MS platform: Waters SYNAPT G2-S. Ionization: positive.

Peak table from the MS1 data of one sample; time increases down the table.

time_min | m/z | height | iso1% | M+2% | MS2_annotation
0.71 | 104.1074 | 2.5e5 | - | - |
0.71 | 203.0522 | 1.8e5 | - | - |
0.71 | 363.9850 | 2.3e4 | - | - |
0.71 | 202.0681 | 2.0e4 | - | - |
0.71 | 281.0943 | 1.1e4 | - | - |
0.71 | 143.0315 | 1.1e4 | - | - |
0.77 | 365.1039 | 1.1e6 | - | - |
0.77 | 380.0937 | 4.3e5 | - | - |
0.77 | 162.1124 | 1.6e5 | 8 | - |
0.77 | 364.1199 | 1.4e5 | - | - |
0.77 | 118.0864 | 3.1e4 | - | - |
0.77 | 156.0419 | 1.5e4 | - | - |
0.77 | 103.0390 | 1.3e4 | - | - |
0.86 | 246.1805 | 9.5e4 | - | - |
0.86 | 542.1452 | 6.3e4 | - | - |
0.86 | 526.1715 | 2.3e4 | - | - |
1.00 | 250.0929 | 1.7e4 | 18 | - |
1.06 | 689.2077 | 2.6e5 | 24 | 7 |
1.06 | 186.1059 | 9.4e4 | 10 | 5 |
1.06 | 230.0953 | 5.3e4 | 13 | - |
1.06 | 588.1873 | 3.8e4 | 28 | - |
1.06 | 144.1022 | 2.0e4 | - | - |
1.06 | 160.1332 | 1.8e4 | - | - |
1.06 | 127.0330 | 1.7e4 | - | - |
1.06 | 268.0509 | 1.1e4 | - | - |
1.06 | 252.0768 | 9.9e3 | - | - |
1.13 | 348.0693 | 4.0e5 | 11 | 2 |
1.13 | 136.0621 | 1.5e5 | 7 | - |
1.13 | 386.0235 | 1.3e4 | - | - |
1.21 | 370.0509 | 4.4e4 | 9 | 2 | C10H14N5NaO7P+
1.21 | 158.1176 | 2.1e4 | 10 | - |
1.21 | 204.1226 | 1.5e4 | - | - |
1.27 | 137.0460 | 3.2e5 | 6 | - |
1.27 | 152.0568 | 1.9e4 | 8 | - |
1.27 | 535.1613 | 1.3e4 | 24 | - |
1.27 | 159.0278 | 1.1e4 | 9 | - |
1.27 | 386.0455 | 1.1e4 | 14 | - |
1.35 | 267.1444 | 2.9e4 | 14 | - |
1.35 | 371.0354 | 1.4e4 | 14 | - |
1.41 | 120.0811 | 2.3e5 | 8 | - | C8H10N+
